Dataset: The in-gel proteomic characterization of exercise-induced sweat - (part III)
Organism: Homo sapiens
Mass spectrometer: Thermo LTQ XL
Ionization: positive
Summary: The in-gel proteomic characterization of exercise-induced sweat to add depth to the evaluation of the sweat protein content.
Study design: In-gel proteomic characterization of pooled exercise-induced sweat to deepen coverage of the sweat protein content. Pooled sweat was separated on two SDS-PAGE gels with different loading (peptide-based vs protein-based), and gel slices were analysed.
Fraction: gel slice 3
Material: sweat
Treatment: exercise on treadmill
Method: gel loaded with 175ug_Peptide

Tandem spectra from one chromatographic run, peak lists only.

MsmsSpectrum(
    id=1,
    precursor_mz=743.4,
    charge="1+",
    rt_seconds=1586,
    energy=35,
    peaks=[
    (255.1,9),
    (272.3,5),
    (320.1,8),
    (337.0,6),
    (436.2,7),
    (454.2,7),
    (472.4,7),
    (607.9,4),
    (627.4,7),
    (628.6,11),
    (629.3,6),
    (648.8,6),
    (649.8,4),
    (655.0,4),
    (670.9,5),
    (683.3,4),
    (697.0,9),
    (697.9,5),
    (699.4,27),
    (701.3,3),
    (703.9,4),
    (707.2,15),
    (708.5,5),
    (712.9,11),
    (714.7,6),
    (715.7,6),
    (716.5,4),
    (719.1,6),
    (721.0,5),
    (722.0,4),
    (723.1,6),
    (724.3,13),
    (725.4,100),
    (726.5,14),
    (733.6,10),
    (734.6,7)
]
)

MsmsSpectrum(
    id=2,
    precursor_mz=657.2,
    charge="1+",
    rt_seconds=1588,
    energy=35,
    peaks=[
    (204.1,30),
    (274.1,16),
    (291.9,15),
    (366.1,100),
    (477.8,3),
    (527.4,5),
    (528.5,7),
    (543.1,9),
    (562.8,7),
    (563.7,6),
    (594.9,3),
    (595.9,4),
    (598.7,3),
    (608.3,4),
    (611.1,6),
    (612.2,7),
    (613.2,6),
    (614.3,4),
    (616.4,4),
    (617.3,3),
    (618.6,3),
    (620.3,4),
    (621.0,8),
    (624.6,4),
    (626.1,5),
    (627.4,5),
    (628.5,3),
    (635.2,5),
    (636.4,3),
    (637.0,4),
    (638.1,24),
    (639.1,82),
    (640.3,4),
    (647.3,9),
    (648.0,11),
    (657.4,3)
]
)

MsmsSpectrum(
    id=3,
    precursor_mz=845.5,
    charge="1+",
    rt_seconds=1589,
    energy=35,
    peaks=[
    (436.2,7),
    (437.3,15),
    (438.2,10),
    (455.5,5),
    (527.4,5),
    (537.2,5),
    (555.4,9),
    (573.4,5),
    (699.4,18),
    (700.4,15),
    (717.5,100),
    (730.4,12),
    (782.5,8),
    (784.5,42),
    (785.5,23),
    (790.9,7),
    (797.3,7),
    (798.7,7),
    (799.6,14),
    (800.6,42),
    (801.6,12),
    (802.5,7),
    (808.9,15),
    (809.7,9),
    (811.5,5),
    (814.4,30),
    (815.3,17),
    (817.5,6),
    (822.7,23),
    (823.6,23),
    (824.7,13),
    (825.7,16),
    (826.5,75),
    (827.4,84),
    (828.4,34),
    (836.1,6)
]
)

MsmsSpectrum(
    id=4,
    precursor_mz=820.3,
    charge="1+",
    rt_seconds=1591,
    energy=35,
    peaks=[
    (499.3,3),
    (664.5,3),
    (692.4,27),
    (705.6,5),
    (706.4,3),
    (715.3,6),
    (716.5,3),
    (725.3,5),
    (726.2,4),
    (727.0,4),
    (742.2,20),
    (746.4,3),
    (747.5,3),
    (754.6,4),
    (755.5,9),
    (759.5,3),
    (760.5,24),
    (765.9,3),
    (767.5,3),
    (772.3,13),
    (773.9,4),
    (774.8,7),
    (781.1,3),
    (783.7,7),
    (784.4,7),
    (785.1,3),
    (789.8,24),
    (790.5,100),
    (792.7,4),
    (793.6,3),
    (797.4,5),
    (798.6,44),
    (801.5,30),
    (802.5,50),
    (810.2,5),
    (811.2,6)
]
)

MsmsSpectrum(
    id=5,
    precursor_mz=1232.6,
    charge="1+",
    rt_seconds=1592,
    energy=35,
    peaks=[
    (682.4,2),
    (699.5,3),
    (717.4,4),
    (827.5,2),
    (845.7,8),
    (846.7,2),
    (974.5,7),
    (1038.6,2),
    (1068.5,3),
    (1086.0,4),
    (1086.6,23),
    (1104.0,18),
    (1104.8,49),
    (1119.6,3),
    (1129.2,5),
    (1170.8,5),
    (1178.3,2),
    (1188.7,4),
    (1194.0,2),
    (1195.7,2),
    (1196.7,12),
    (1197.7,3),
    (1212.5,2),
    (1213.6,5),
    (1214.6,100),
    (1215.7,3)
]
)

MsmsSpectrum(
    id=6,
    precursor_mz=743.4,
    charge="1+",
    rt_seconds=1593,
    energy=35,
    peaks=[
    (255.0,9),
    (272.4,6),
    (320.2,9),
    (337.1,5),
    (436.2,9),
    (606.7,5),
    (607.8,4),
    (610.9,5),
    (627.3,4),
    (628.8,15),
    (629.9,6),
    (649.0,5),
    (650.0,5),
    (680.3,5),
    (681.4,8),
    (683.3,6),
    (684.2,6),
    (696.8,6),
    (698.1,7),
    (698.7,9),
    (699.5,20),
    (700.5,8),
    (706.6,10),
    (707.3,13),
    (708.3,5),
    (712.2,5),
    (713.2,9),
    (716.1,6),
    (719.2,4),
    (721.3,8),
    (721.9,4),
    (722.8,7),
    (723.7,13),
    (724.7,49),
    (725.6,100),
    (734.0,8)
]
)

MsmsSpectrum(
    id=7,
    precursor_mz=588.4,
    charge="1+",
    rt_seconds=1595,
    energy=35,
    peaks=[
    (416.2,4),
    (442.3,24),
    (443.2,6),
    (460.3,100),
    (473.9,7),
    (474.9,5),
    (481.2,3),
    (491.8,3),
    (493.9,7),
    (494.9,9),
    (508.9,3),
    (514.0,5),
    (526.2,3),
    (528.3,3),
    (531.0,3),
    (542.0,7),
    (543.7,4),
    (544.5,12),
    (545.3,4),
    (546.6,4),
    (550.2,3),
    (552.1,8),
    (553.1,10),
    (556.0,3),
    (557.9,8),
    (560.1,8),
    (561.1,4),
    (565.6,3),
    (567.9,4),
    (568.7,5),
    (569.7,39),
    (570.6,59),
    (571.5,26),
    (573.2,3),
    (578.7,11),
    (579.5,7)
]
)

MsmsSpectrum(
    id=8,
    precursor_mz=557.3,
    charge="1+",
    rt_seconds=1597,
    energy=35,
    peaks=[
    (175.1,21),
    (252.1,10),
    (255.2,5),
    (270.2,20),
    (288.2,5),
    (328.4,4),
    (337.1,6),
    (355.3,13),
    (365.1,16),
    (371.2,4),
    (372.3,6),
    (383.2,12),
    (385.2,5),
    (400.3,7),
    (462.8,5),
    (479.3,6),
    (495.3,12),
    (496.4,6),
    (497.4,14),
    (505.5,6),
    (512.2,7),
    (513.3,47),
    (514.3,6),
    (521.1,11),
    (522.2,17),
    (523.3,10),
    (526.1,5),
    (527.1,6),
    (536.8,5),
    (537.9,5),
    (538.6,24),
    (539.4,100),
    (540.4,89),
    (541.4,5),
    (547.9,12),
    (549.1,5)
]
)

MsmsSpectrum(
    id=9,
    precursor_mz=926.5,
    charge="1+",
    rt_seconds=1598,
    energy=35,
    peaks=[
    (423.2,2),
    (651.4,4),
    (681.3,2),
    (698.5,100),
    (752.4,2),
    (866.3,3),
    (890.4,2),
    (895.8,3),
    (904.1,2),
    (905.0,2),
    (905.9,2),
    (907.1,4),
    (908.3,17),
    (909.4,6)
]
)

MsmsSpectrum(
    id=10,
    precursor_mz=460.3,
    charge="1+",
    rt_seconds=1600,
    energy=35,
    peaks=[
    (175.2,17),
    (229.1,3),
    (268.1,3),
    (270.9,6),
    (271.5,4),
    (288.2,5),
    (313.1,3),
    (353.1,3),
    (354.0,4),
    (366.0,3),
    (366.7,4),
    (381.3,12),
    (382.2,3),
    (389.2,3),
    (397.0,3),
    (398.2,6),
    (399.3,4),
    (400.2,3),
    (408.4,3),
    (414.1,3),
    (415.3,3),
    (416.2,25),
    (417.5,3),
    (424.0,8),
    (425.2,11),
    (426.2,5),
    (428.0,7),
    (429.9,4),
    (432.0,5),
    (439.8,4),
    (441.6,26),
    (442.3,100),
    (443.3,37),
    (444.6,5),
    (450.5,4),
    (451.5,9)
]
)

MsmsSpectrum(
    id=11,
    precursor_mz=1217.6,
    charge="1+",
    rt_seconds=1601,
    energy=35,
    peaks=[
    (540.4,13),
    (557.6,13),
    (699.4,11),
    (700.4,15),
    (717.3,87),
    (765.4,14),
    (846.4,45),
    (953.9,11),
    (958.6,13),
    (975.4,100),
    (991.6,11),
    (1023.0,23),
    (1081.4,11),
    (1088.2,18),
    (1103.0,12),
    (1105.7,13),
    (1107.6,10),
    (1108.5,16),
    (1110.7,21),
    (1119.8,51),
    (1120.5,35),
    (1122.6,12),
    (1130.7,11),
    (1144.2,24),
    (1157.5,19),
    (1162.8,12),
    (1173.6,63),
    (1175.2,23),
    (1181.2,31),
    (1182.7,10),
    (1184.1,14),
    (1191.0,22),
    (1196.7,12),
    (1198.7,78),
    (1199.6,75),
    (1200.6,34)
]
)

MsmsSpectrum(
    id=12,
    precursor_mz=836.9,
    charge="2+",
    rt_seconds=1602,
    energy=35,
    peaks=[
    (698.3,8),
    (708.2,17),
    (709.4,8),
    (717.5,10),
    (720.5,7),
    (722.9,11),
    (746.4,16),
    (763.6,6),
    (764.6,7),
    (776.4,7),
    (777.5,10),
    (788.3,19),
    (789.4,20),
    (790.7,7),
    (791.6,13),
    (792.5,9),
    (797.2,12),
    (798.2,18),
    (800.5,11),
    (801.3,7),
    (805.2,8),
    (805.9,20),
    (806.6,57),
    (807.6,42),
    (809.5,7),
    (810.5,7),
    (814.3,10),
    (815.2,39),
    (816.2,11),
    (817.5,11),
    (818.3,100),
    (819.0,43),
    (819.6,70),
    (827.3,21),
    (828.2,20),
    (956.5,13)
]
)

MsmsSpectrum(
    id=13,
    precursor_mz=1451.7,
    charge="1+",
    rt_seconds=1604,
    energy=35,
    peaks=[
    (482.2,7),
    (557.2,9),
    (705.6,7),
    (717.5,47),
    (846.5,22),
    (931.3,7),
    (972.2,9),
    (975.6,40),
    (1063.4,11),
    (1104.6,8),
    (1123.1,13),
    (1131.1,12),
    (1132.6,8),
    (1181.7,7),
    (1217.6,16),
    (1270.1,11),
    (1294.4,9),
    (1295.6,12),
    (1305.3,11),
    (1312.7,9),
    (1352.4,7),
    (1353.8,10),
    (1370.4,8),
    (1372.8,7),
    (1391.3,31),
    (1392.2,10),
    (1405.9,8),
    (1407.8,60),
    (1414.7,27),
    (1415.6,11),
    (1416.8,13),
    (1423.2,11),
    (1431.2,17),
    (1432.4,38),
    (1433.5,100),
    (1434.5,32)
]
)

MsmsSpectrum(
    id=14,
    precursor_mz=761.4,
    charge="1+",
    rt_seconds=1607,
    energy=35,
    peaks=[
    (235.1,5),
    (269.2,3),
    (286.1,9),
    (360.3,39),
    (385.2,6),
    (391.3,4),
    (402.4,6),
    (431.2,20),
    (459.2,24),
    (471.1,7),
    (476.2,4),
    (531.3,4),
    (548.3,16),
    (559.4,4),
    (565.3,10),
    (569.3,8),
    (587.3,21),
    (604.4,6),
    (605.3,4),
    (664.5,4),
    (674.4,4),
    (701.5,13),
    (722.1,4),
    (724.6,4),
    (725.4,8),
    (726.4,8),
    (727.3,7),
    (730.7,4),
    (731.4,5),
    (738.7,4),
    (739.7,5),
    (742.6,21),
    (743.5,58),
    (744.5,100),
    (751.5,8),
    (752.1,7)
]
)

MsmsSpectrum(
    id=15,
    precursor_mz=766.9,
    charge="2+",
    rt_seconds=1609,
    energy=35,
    peaks=[
    (239.1,7),
    (303.2,5),
    (402.3,8),
    (537.3,6),
    (554.4,7),
    (555.4,8),
    (565.3,13),
    (625.5,6),
    (626.4,11),
    (638.0,6),
    (639.0,6),
    (702.8,5),
    (723.4,18),
    (724.4,5),
    (727.4,4),
    (736.5,6),
    (737.3,22),
    (743.4,5),
    (744.5,15),
    (748.2,20),
    (748.8,30),
    (749.6,46),
    (754.5,16),
    (755.4,20),
    (757.4,45),
    (758.2,100),
    (761.5,13),
    (890.5,27),
    (951.6,6),
    (961.5,31),
    (962.7,5),
    (1090.6,17),
    (1114.5,7),
    (1213.6,6),
    (1276.6,42),
    (1277.7,4)
]
)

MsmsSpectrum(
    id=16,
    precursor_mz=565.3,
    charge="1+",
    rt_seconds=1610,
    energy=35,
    peaks=[
    (175.1,20),
    (225.1,11),
    (226.2,4),
    (235.1,12),
    (251.1,5),
    (252.1,7),
    (263.0,7),
    (267.6,4),
    (268.3,14),
    (269.2,7),
    (285.6,10),
    (286.2,29),
    (303.2,8),
    (321.2,10),
    (391.3,7),
    (402.2,4),
    (432.2,4),
    (450.8,4),
    (470.9,6),
    (505.4,4),
    (513.2,6),
    (514.4,7),
    (519.2,6),
    (521.4,7),
    (529.0,8),
    (530.3,26),
    (531.3,13),
    (535.3,4),
    (537.2,4),
    (544.8,7),
    (546.7,40),
    (547.6,53),
    (548.4,100),
    (549.5,4),
    (555.7,13),
    (556.5,7)
]
)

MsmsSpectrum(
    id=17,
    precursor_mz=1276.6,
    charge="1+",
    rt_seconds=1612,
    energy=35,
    peaks=[
    (565.3,4),
    (587.5,3),
    (727.4,3),
    (744.6,7),
    (746.5,2),
    (761.5,100),
    (773.7,2),
    (774.6,3),
    (875.3,3),
    (890.3,2),
    (961.0,8),
    (961.6,82),
    (973.6,3),
    (974.4,3),
    (1102.4,2),
    (1147.7,2),
    (1179.3,2),
    (1214.4,3),
    (1231.7,2),
    (1239.6,3),
    (1240.7,6),
    (1241.6,9),
    (1242.7,5),
    (1257.8,7),
    (1258.6,18),
    (1259.7,26)
]
)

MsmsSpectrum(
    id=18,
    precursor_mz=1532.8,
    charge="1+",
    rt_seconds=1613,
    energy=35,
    peaks=[
    (761.5,7),
    (961.6,4),
    (1276.8,2),
    (1454.5,2),
    (1496.8,2),
    (1498.0,5),
    (1514.2,13),
    (1514.9,48),
    (1515.8,100)
]
)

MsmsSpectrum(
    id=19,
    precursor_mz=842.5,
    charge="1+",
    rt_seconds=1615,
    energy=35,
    peaks=[
    (254.1,4),
    (255.2,10),
    (272.2,10),
    (282.1,6),
    (353.1,6),
    (368.3,5),
    (385.4,7),
    (410.1,4),
    (422.2,5),
    (436.1,40),
    (439.8,4),
    (454.2,16),
    (472.4,8),
    (482.4,4),
    (508.4,5),
    (525.4,4),
    (535.1,22),
    (553.3,16),
    (571.4,8),
    (654.4,4),
    (672.5,4),
    (727.8,5),
    (780.5,10),
    (798.5,57),
    (800.4,6),
    (806.4,9),
    (807.5,6),
    (810.7,4),
    (811.8,10),
    (812.6,21),
    (820.6,6),
    (821.8,4),
    (823.1,9),
    (823.9,16),
    (824.6,100),
    (825.6,13)
]
)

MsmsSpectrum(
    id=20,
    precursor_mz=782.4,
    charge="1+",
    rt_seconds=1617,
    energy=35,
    peaks=[
    (288.1,10),
    (298.1,11),
    (315.2,8),
    (316.2,11),
    (333.2,67),
    (334.1,15),
    (414.2,16),
    (415.1,8),
    (432.1,30),
    (444.3,15),
    (450.3,15),
    (480.5,34),
    (489.3,18),
    (501.3,9),
    (551.3,13),
    (572.6,9),
    (573.2,8),
    (590.2,9),
    (591.3,37),
    (592.4,9),
    (600.3,38),
    (608.5,44),
    (618.3,56),
    (636.4,67),
    (668.2,19),
    (687.8,8),
    (728.1,8),
    (729.5,9),
    (746.4,16),
    (747.4,24),
    (751.0,9),
    (752.1,29),
    (763.5,46),
    (764.4,100),
    (772.4,18),
    (773.3,27)
]
)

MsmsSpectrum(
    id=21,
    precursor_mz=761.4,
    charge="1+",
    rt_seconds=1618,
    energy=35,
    peaks=[
    (286.2,8),
    (359.7,11),
    (360.3,17),
    (385.2,5),
    (391.2,5),
    (431.5,13),
    (459.2,19),
    (470.7,5),
    (500.2,4),
    (542.3,5),
    (548.3,18),
    (565.3,6),
    (569.3,6),
    (586.7,7),
    (587.3,20),
    (605.4,6),
    (624.8,5),
    (646.9,11),
    (674.3,7),
    (699.6,6),
    (701.3,18),
    (716.8,4),
    (717.6,5),
    (722.6,8),
    (725.1,24),
    (726.6,12),
    (727.5,8),
    (730.6,6),
    (733.2,5),
    (739.2,5),
    (741.4,7),
    (742.4,31),
    (743.4,89),
    (744.5,100),
    (751.7,10),
    (752.7,8)
]
)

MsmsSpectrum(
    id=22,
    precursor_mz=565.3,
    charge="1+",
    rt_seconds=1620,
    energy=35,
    peaks=[
    (175.2,15),
    (225.1,8),
    (226.1,4),
    (235.1,9),
    (252.1,5),
    (262.9,9),
    (268.2,10),
    (269.2,7),
    (286.1,26),
    (321.2,4),
    (391.0,10),
    (451.0,5),
    (470.7,5),
    (471.7,6),
    (493.9,3),
    (503.2,4),
    (505.3,4),
    (513.3,5),
    (514.4,6),
    (519.1,5),
    (520.3,6),
    (521.2,5),
    (529.0,9),
    (530.3,23),
    (531.3,6),
    (533.2,4),
    (535.6,5),
    (542.8,6),
    (545.1,4),
    (545.9,4),
    (546.7,50),
    (547.4,34),
    (548.2,100),
    (549.5,4),
    (555.5,11),
    (556.3,3)
]
)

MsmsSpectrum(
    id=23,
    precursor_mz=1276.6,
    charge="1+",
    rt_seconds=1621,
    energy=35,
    peaks=[
    (360.2,2),
    (459.3,3),
    (548.2,2),
    (565.4,3),
    (587.7,4),
    (605.5,2),
    (659.3,4),
    (726.7,3),
    (744.4,8),
    (761.5,100),
    (845.3,4),
    (857.3,2),
    (890.6,2),
    (930.3,2),
    (961.5,86),
    (974.5,3),
    (1003.4,2),
    (1004.6,2),
    (1090.7,3),
    (1102.6,2),
    (1130.8,3),
    (1142.8,2),
    (1197.6,3),
    (1214.9,3),
    (1216.0,3),
    (1234.1,4),
    (1240.5,10),
    (1241.5,12),
    (1242.6,7),
    (1257.5,7),
    (1258.5,16),
    (1259.7,32)
]
)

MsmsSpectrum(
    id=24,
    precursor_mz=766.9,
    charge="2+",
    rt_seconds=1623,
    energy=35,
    peaks=[
    (239.2,9),
    (402.3,8),
    (537.3,8),
    (554.3,8),
    (555.3,6),
    (565.4,12),
    (625.5,7),
    (626.4,7),
    (638.1,6),
    (652.0,7),
    (652.8,8),
    (701.5,7),
    (721.5,7),
    (722.8,7),
    (723.5,16),
    (724.5,9),
    (731.1,10),
    (735.3,6),
    (736.0,7),
    (737.3,26),
    (744.6,15),
    (748.4,74),
    (749.5,56),
    (750.5,6),
    (754.4,14),
    (755.3,26),
    (756.6,6),
    (757.4,28),
    (758.1,100),
    (761.6,13),
    (890.5,28),
    (961.6,35),
    (962.6,6),
    (1090.7,20),
    (1114.4,7),
    (1276.7,45)
]
)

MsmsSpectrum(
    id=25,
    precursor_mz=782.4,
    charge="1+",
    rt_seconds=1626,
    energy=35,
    peaks=[
    (298.2,12),
    (315.1,11),
    (316.1,10),
    (333.2,81),
    (334.2,12),
    (405.2,11),
    (414.1,18),
    (415.1,9),
    (432.2,23),
    (444.1,19),
    (450.2,14),
    (480.4,40),
    (489.1,16),
    (501.2,11),
    (551.4,9),
    (573.4,13),
    (590.3,9),
    (591.3,39),
    (592.4,10),
    (600.2,39),
    (601.3,10),
    (608.3,46),
    (618.3,68),
    (636.2,71),
    (668.2,15),
    (695.4,9),
    (734.5,9),
    (746.6,19),
    (747.4,17),
    (751.3,9),
    (752.2,23),
    (761.6,8),
    (763.5,38),
    (764.4,100),
    (772.2,12),
    (773.2,17)
]
)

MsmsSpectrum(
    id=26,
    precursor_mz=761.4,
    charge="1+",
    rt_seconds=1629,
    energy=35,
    peaks=[
    (286.1,5),
    (360.1,31),
    (431.3,16),
    (459.4,23),
    (541.4,5),
    (548.3,16),
    (565.2,9),
    (569.3,4),
    (587.4,20),
    (604.1,5),
    (614.5,5),
    (624.9,5),
    (646.7,12),
    (647.6,9),
    (664.4,8),
    (667.2,8),
    (668.0,5),
    (684.5,5),
    (698.2,5),
    (701.3,11),
    (715.1,7),
    (716.1,4),
    (717.5,6),
    (724.9,15),
    (725.5,11),
    (726.4,10),
    (727.3,9),
    (730.4,5),
    (733.9,6),
    (739.2,5),
    (741.0,6),
    (742.5,50),
    (743.5,100),
    (744.5,81),
    (751.6,11),
    (752.5,6)
]
)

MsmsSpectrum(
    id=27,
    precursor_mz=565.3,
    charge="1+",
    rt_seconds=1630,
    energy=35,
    peaks=[
    (175.1,14),
    (225.2,4),
    (226.2,4),
    (235.1,7),
    (251.2,5),
    (263.0,5),
    (268.1,13),
    (269.2,6),
    (286.2,29),
    (303.0,4),
    (321.3,5),
    (391.2,9),
    (450.8,9),
    (470.9,6),
    (480.1,4),
    (519.9,4),
    (521.1,8),
    (522.0,4),
    (523.4,5),
    (528.9,8),
    (529.8,6),
    (530.4,20),
    (531.4,10),
    (533.4,6),
    (535.4,7),
    (537.1,4),
    (543.5,5),
    (544.9,9),
    (546.4,21),
    (547.1,60),
    (548.2,100),
    (549.3,9),
    (550.4,4),
    (554.6,4),
    (555.8,15),
    (556.7,4)
]
)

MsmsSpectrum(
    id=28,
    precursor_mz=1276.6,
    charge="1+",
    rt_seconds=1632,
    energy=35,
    peaks=[
    (431.2,3),
    (471.1,2),
    (659.5,3),
    (701.7,2),
    (716.2,2),
    (744.2,9),
    (761.5,100),
    (762.5,2),
    (845.6,2),
    (928.8,2),
    (961.6,71),
    (971.8,3),
    (974.2,3),
    (974.8,2),
    (1102.5,3),
    (1130.3,3),
    (1140.5,2),
    (1144.4,2),
    (1186.2,2),
    (1198.0,3),
    (1231.4,2),
    (1232.2,4),
    (1239.5,3),
    (1240.7,7),
    (1241.6,15),
    (1242.6,8),
    (1249.1,2),
    (1255.5,3),
    (1256.8,3),
    (1258.0,14),
    (1258.8,18),
    (1259.8,26)
]
)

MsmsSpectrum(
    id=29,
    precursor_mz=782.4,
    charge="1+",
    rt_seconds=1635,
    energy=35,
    peaks=[
    (285.0,13),
    (288.2,11),
    (298.2,19),
    (315.0,10),
    (333.1,87),
    (334.1,12),
    (414.1,16),
    (432.1,35),
    (444.1,21),
    (450.2,23),
    (462.3,11),
    (480.2,49),
    (489.2,20),
    (501.1,12),
    (531.2,10),
    (551.3,10),
    (573.2,16),
    (590.5,11),
    (591.2,42),
    (592.3,14),
    (599.7,9),
    (600.4,31),
    (608.3,64),
    (618.3,54),
    (636.3,68),
    (668.0,16),
    (745.6,11),
    (746.4,14),
    (747.3,29),
    (751.5,19),
    (752.4,14),
    (762.8,9),
    (763.5,40),
    (764.3,100),
    (772.4,10),
    (773.4,13)
]
)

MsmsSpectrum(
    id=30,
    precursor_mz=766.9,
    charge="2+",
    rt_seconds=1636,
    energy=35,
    peaks=[
    (430.3,40),
    (501.4,13),
    (555.1,10),
    (565.4,14),
    (579.4,8),
    (620.4,8),
    (626.5,12),
    (638.4,15),
    (652.0,16),
    (694.2,17),
    (718.6,14),
    (723.4,21),
    (730.7,11),
    (731.4,13),
    (736.2,10),
    (737.3,13),
    (744.4,15),
    (748.1,56),
    (749.1,100),
    (750.2,15),
    (754.4,11),
    (755.3,24),
    (756.6,8),
    (757.9,93),
    (758.6,24),
    (761.5,13),
    (890.7,25),
    (961.6,25),
    (1053.4,9),
    (1085.6,10),
    (1090.6,18),
    (1103.6,35),
    (1104.8,10),
    (1152.6,10),
    (1276.6,46),
    (1277.8,12)
]
)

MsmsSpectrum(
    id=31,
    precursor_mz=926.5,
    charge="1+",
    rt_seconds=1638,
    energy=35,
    peaks=[
    (651.5,3),
    (681.4,3),
    (698.4,100),
    (811.9,3),
    (813.0,3),
    (830.3,2),
    (863.8,2),
    (866.5,4),
    (878.1,2),
    (879.8,3),
    (882.6,3),
    (890.4,8),
    (895.2,6),
    (896.3,3),
    (898.6,2),
    (903.9,4),
    (904.7,6),
    (906.0,2),
    (907.2,6),
    (908.4,34),
    (909.7,6)
]
)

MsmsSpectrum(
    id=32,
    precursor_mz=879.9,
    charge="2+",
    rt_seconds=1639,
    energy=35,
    peaks=[
    (430.3,6),
    (579.4,2),
    (589.2,5),
    (706.3,2),
    (758.0,4),
    (766.5,5),
    (767.1,100),
    (853.4,3),
    (861.2,3),
    (862.1,4),
    (954.4,6),
    (1053.6,7),
    (1103.5,4),
    (1152.6,6),
    (1329.6,8),
    (1330.6,3)
]
)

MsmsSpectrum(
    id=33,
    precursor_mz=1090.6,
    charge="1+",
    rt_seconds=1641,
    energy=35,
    peaks=[
    (507.7,3),
    (565.5,2),
    (744.4,4),
    (760.9,2),
    (761.5,56),
    (890.1,2),
    (961.6,19),
    (1054.3,4),
    (1058.6,2),
    (1060.9,2),
    (1062.8,2),
    (1069.9,2),
    (1070.9,3),
    (1072.1,36),
    (1072.7,100),
    (1073.6,9)
]
)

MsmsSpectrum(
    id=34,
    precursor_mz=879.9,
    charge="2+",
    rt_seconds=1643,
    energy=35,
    peaks=[
    (430.2,9),
    (490.2,3),
    (501.3,2),
    (579.4,3),
    (589.3,7),
    (694.2,2),
    (706.4,3),
    (758.3,11),
    (766.9,100),
    (767.6,67),
    (853.5,4),
    (861.8,4),
    (862.7,3),
    (954.5,9),
    (955.5,4),
    (1053.6,9),
    (1054.6,4),
    (1103.6,6),
    (1104.7,2),
    (1152.6,10),
    (1153.6,4),
    (1258.7,3),
    (1329.6,9),
    (1330.7,5)
]
)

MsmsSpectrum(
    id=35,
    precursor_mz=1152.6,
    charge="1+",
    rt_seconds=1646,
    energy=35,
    peaks=[
    (430.4,8),
    (454.4,4),
    (483.1,3),
    (501.3,4),
    (524.3,4),
    (525.2,4),
    (535.4,5),
    (541.1,6),
    (553.3,5),
    (611.5,5),
    (612.5,7),
    (624.3,12),
    (629.4,5),
    (634.4,7),
    (652.3,38),
    (678.4,3),
    (679.5,3),
    (687.4,5),
    (695.5,11),
    (705.4,21),
    (706.4,5),
    (723.4,100),
    (766.6,7),
    (853.5,8),
    (859.4,4),
    (877.5,5),
    (954.6,11),
    (988.5,4),
    (989.4,3),
    (1006.5,44),
    (1024.4,21),
    (1116.6,5),
    (1122.3,3),
    (1133.9,12),
    (1134.6,59),
    (1135.7,17)
]
)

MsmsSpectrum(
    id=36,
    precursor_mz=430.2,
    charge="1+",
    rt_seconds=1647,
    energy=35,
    peaks=[
    (129.0,4),
    (147.1,3),
    (155.1,18),
    (222.1,7),
    (240.2,19),
    (244.2,2),
    (256.2,8),
    (258.0,21),
    (266.1,3),
    (276.2,9),
    (284.2,89),
    (297.2,3),
    (301.6,12),
    (302.3,26),
    (315.1,4),
    (325.1,2),
    (333.2,24),
    (336.2,3),
    (337.0,3),
    (342.1,5),
    (343.2,8),
    (385.4,3),
    (386.1,3),
    (387.1,3),
    (394.1,14),
    (395.0,3),
    (395.8,2),
    (399.8,3),
    (400.8,5),
    (402.0,4),
    (403.0,2),
    (411.5,26),
    (412.3,100),
    (414.8,4),
    (421.0,2),
    (429.8,5)
]
)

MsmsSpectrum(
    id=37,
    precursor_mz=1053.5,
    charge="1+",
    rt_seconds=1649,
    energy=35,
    peaks=[
    (412.2,5),
    (424.3,6),
    (430.3,18),
    (454.3,5),
    (483.4,7),
    (501.3,12),
    (517.2,5),
    (525.3,15),
    (553.3,30),
    (579.4,5),
    (588.3,14),
    (596.3,8),
    (606.4,40),
    (607.3,7),
    (612.3,11),
    (623.9,17),
    (624.5,94),
    (629.5,7),
    (766.4,8),
    (778.3,8),
    (853.4,10),
    (889.5,13),
    (906.8,9),
    (907.5,63),
    (925.5,27),
    (974.5,5),
    (1009.4,10),
    (1017.1,6),
    (1017.8,10),
    (1022.1,7),
    (1026.2,5),
    (1031.2,6),
    (1033.7,6),
    (1034.7,31),
    (1035.6,100),
    (1036.6,15)
]
)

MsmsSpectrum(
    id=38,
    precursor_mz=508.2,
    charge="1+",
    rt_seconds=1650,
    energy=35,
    peaks=[
    (185.2,10),
    (213.1,5),
    (254.0,17),
    (264.2,8),
    (282.0,100),
    (324.2,5),
    (379.2,3),
    (393.5,7),
    (408.2,5),
    (409.1,3),
    (413.9,8),
    (414.9,5),
    (421.1,3),
    (446.0,3),
    (461.3,4),
    (462.3,8),
    (463.2,6),
    (464.1,7),
    (464.9,6),
    (466.0,4),
    (466.7,4),
    (472.1,7),
    (475.1,7),
    (476.0,7),
    (478.0,6),
    (479.1,9),
    (480.1,40),
    (487.0,3),
    (488.0,4),
    (489.3,32),
    (490.2,78),
    (491.3,8),
    (498.3,8),
    (499.3,9),
    (500.0,3),
    (507.9,10)
]
)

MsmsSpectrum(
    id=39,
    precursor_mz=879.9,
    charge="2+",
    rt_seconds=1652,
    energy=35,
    peaks=[
    (430.3,6),
    (589.2,5),
    (706.3,3),
    (758.2,6),
    (767.2,100),
    (853.4,3),
    (861.8,2),
    (954.5,6),
    (1053.5,6),
    (1054.6,2),
    (1103.6,3),
    (1152.6,5),
    (1153.6,2),
    (1329.6,7),
    (1330.6,3)
]
)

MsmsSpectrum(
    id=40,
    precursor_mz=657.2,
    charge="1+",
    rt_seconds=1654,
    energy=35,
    peaks=[
    (204.0,42),
    (274.0,18),
    (288.4,4),
    (292.1,13),
    (338.3,3),
    (365.6,15),
    (366.2,100),
    (454.0,3),
    (528.4,4),
    (541.9,4),
    (542.7,8),
    (543.4,3),
    (560.6,4),
    (562.9,14),
    (565.9,4),
    (570.6,3),
    (581.1,5),
    (584.7,3),
    (611.0,4),
    (612.1,4),
    (613.0,6),
    (620.2,8),
    (621.1,10),
    (622.1,3),
    (625.3,8),
    (626.7,10),
    (634.7,4),
    (635.4,3),
    (636.9,4),
    (638.5,42),
    (639.4,72),
    (640.7,4),
    (642.3,4),
    (647.3,4),
    (647.9,11),
    (648.7,7)
]
)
